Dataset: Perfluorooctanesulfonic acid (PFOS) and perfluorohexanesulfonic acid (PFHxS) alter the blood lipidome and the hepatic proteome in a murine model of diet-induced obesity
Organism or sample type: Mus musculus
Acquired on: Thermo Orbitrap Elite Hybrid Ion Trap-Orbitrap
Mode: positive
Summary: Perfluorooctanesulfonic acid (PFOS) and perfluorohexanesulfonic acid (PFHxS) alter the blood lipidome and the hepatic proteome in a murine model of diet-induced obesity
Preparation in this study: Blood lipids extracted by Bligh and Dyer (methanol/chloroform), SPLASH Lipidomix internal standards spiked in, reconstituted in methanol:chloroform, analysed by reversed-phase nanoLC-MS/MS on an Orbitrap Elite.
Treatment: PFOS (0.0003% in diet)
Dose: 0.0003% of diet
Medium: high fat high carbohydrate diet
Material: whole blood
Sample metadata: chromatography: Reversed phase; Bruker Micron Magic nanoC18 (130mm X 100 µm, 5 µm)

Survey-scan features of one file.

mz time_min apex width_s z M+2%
355.070 49.90 1.2e7 219 1 22
415.037 49.90 2.8e6 77 1 21
367.992 49.90 1.7e5 73 1 17
475.003 49.90 1.3e5 97 1 23
418.996 49.90 1.2e5 85 1 18
536.165 49.90 1.1e5 44 1 20
359.063 49.90 8.6e4 215 1 -
549.021 49.90 5.2e4 93 1 27
373.104 49.90 3.7e4 44 - -
399.006 49.90 3.5e4 73 1 -
639.090 49.90 3.1e4 69 - -
429.089 49.97 1.8e7 89 1 29
503.108 49.97 1.7e7 44 1 36
445.120 49.97 6.2e6 48 1 23
359.028 49.97 1.1e6 89 1 13
489.056 49.97 5.7e5 89 1 20
373.098 49.97 4.6e5 48 1 4
507.101 49.97 3.1e5 48 1 4
433.082 49.97 2.3e5 94 1 4
563.074 49.97 1.9e5 81 1 29
449.114 49.97 6.7e4 48 1 -
373.081 49.97 6.7e4 81 1 18
374.097 49.97 5.1e4 40 - -
382.044 49.97 3.9e4 85 1 -
389.112 49.97 3.9e4 40 - -
419.031 49.97 3.2e4 56 - -
781.187 50.10 1.1e7 44 1 59
741.195 50.10 5.2e6 40 1 58
776.232 50.10 3.2e6 60 - -
467.102 50.10 2.4e6 69 1 17
577.126 50.10 2.0e6 48 1 25
519.139 50.10 1.9e6 44 1 19
963.250 50.10 1.4e6 48 1 81
593.157 50.10 1.2e6 35 1 21
815.213 50.10 1.1e6 44 1 52
615.139 50.10 9.2e5 40 1 25
725.163 50.10 9.0e5 40 1 40
929.223 50.10 7.9e5 44 1 59
1003.242 50.10 7.1e5 44 1 76
1111.287 50.10 5.6e5 44 1 104
531.407 50.10 4.8e5 48 1 6
1037.268 50.10 4.1e5 48 1 91
855.204 50.10 3.4e5 52 1 48
1151.278 50.10 2.1e5 44 1 95
651.144 50.10 2.0e5 44 1 30
521.118 50.10 1.8e5 40 1 22
1077.260 50.10 1.8e5 44 1 82
1185.305 50.10 1.5e5 64 1 -
799.181 50.10 1.5e5 48 1 47
837.194 50.10 1.5e5 48 1 57
1260.325 50.10 1.4e5 44 1 75
1259.324 50.10 1.1e5 69 - -
447.100 50.10 9.9e4 48 1 20
947.218 50.10 8.9e4 48 1 66
478.190 50.10 8.6e4 114 1 17
637.092 50.10 8.5e4 73 1 -
667.175 50.10 7.8e4 40 1 29
595.137 50.10 7.3e4 44 1 32
653.123 50.10 6.6e4 48 1 -
579.106 50.10 6.3e4 52 - -
1225.298 50.10 5.6e4 44 1 100
980.275 50.10 4.8e4 52 - -
541.120 50.10 4.8e4 64 1 22
557.151 50.10 4.3e4 32 1 25
988.210 50.10 4.2e4 44 1 51
707.168 50.10 4.0e4 52 1 -
580.106 50.10 3.9e4 44 - -
1299.316 50.10 3.8e4 44 1 108
711.110 50.10 3.5e4 52 1 -
1334.344 50.10 3.3e4 44 1 60
539.243 50.10 3.3e4 40 - -
841.152 50.10 3.0e4 52 1 44
801.160 50.10 2.9e4 64 - -
913.191 50.16 4.2e4 52 - -
610.184 50.29 4.9e6 52 1 36
987.209 50.29 5.1e4 48 - -
914.192 50.29 4.0e4 44 1 40
493.387 50.29 3.9e4 64 1 -
981.276 50.29 3.5e4 48 - -
623.614 50.29 3.2e4 48 1 -
777.233 50.36 2.2e6 60 1 28
832.239 50.36 4.6e5 56 1 51
998.286 50.36 3.1e5 56 1 74
924.268 50.36 2.7e5 60 1 61
462.147 50.36 1.7e5 56 1 20
553.389 50.36 1.7e5 44 1 -
1146.323 50.36 1.0e5 56 1 95
1072.305 50.36 8.4e4 56 1 86
639.628 50.36 7.6e4 73 1 -
401.341 50.36 7.0e4 73 1 -
797.159 50.36 6.1e4 56 1 41
908.236 50.36 4.5e4 56 1 55
850.249 50.43 1.4e5 56 1 51
982.253 50.43 4.6e4 56 1 74
803.168 50.43 4.1e4 48 1 42
686.180 50.70 3.5e4 80 - -
760.584 50.77 2.7e5 147 1 9
734.568 50.77 1.1e5 159 1 10
441.297 50.77 7.7e4 54 1 -
758.568 50.77 6.6e4 152 1 -
782.566 50.77 5.6e4 80 1 -
806.567 50.77 4.3e4 84 1 -
786.598 50.77 4.2e4 96 1 -
691.136 50.77 4.1e4 100 1 40
597.411 50.77 3.1e4 91 - -
788.614 50.77 3.0e4 100 1 -
353.343 50.84 1.8e5 50 - -
360.323 51.05 9.2e4 51 1 -
369.351 51.77 4.3e4 195 - -
366.373 51.92 4.0e4 49 1 -
395.102 51.99 4.3e4 54 1 -
451.164 52.13 1.5e5 72 1 2
568.339 52.13 3.3e4 28 1 -
473.146 52.19 7.0e4 75 - -
546.355 52.30 3.6e4 53 1 5
520.339 52.33 8.7e4 119 1 3
496.340 52.68 3.9e4 55 1 3
778.231 52.89 2.4e5 100 1 15
544.339 52.89 9.5e4 87 1 3
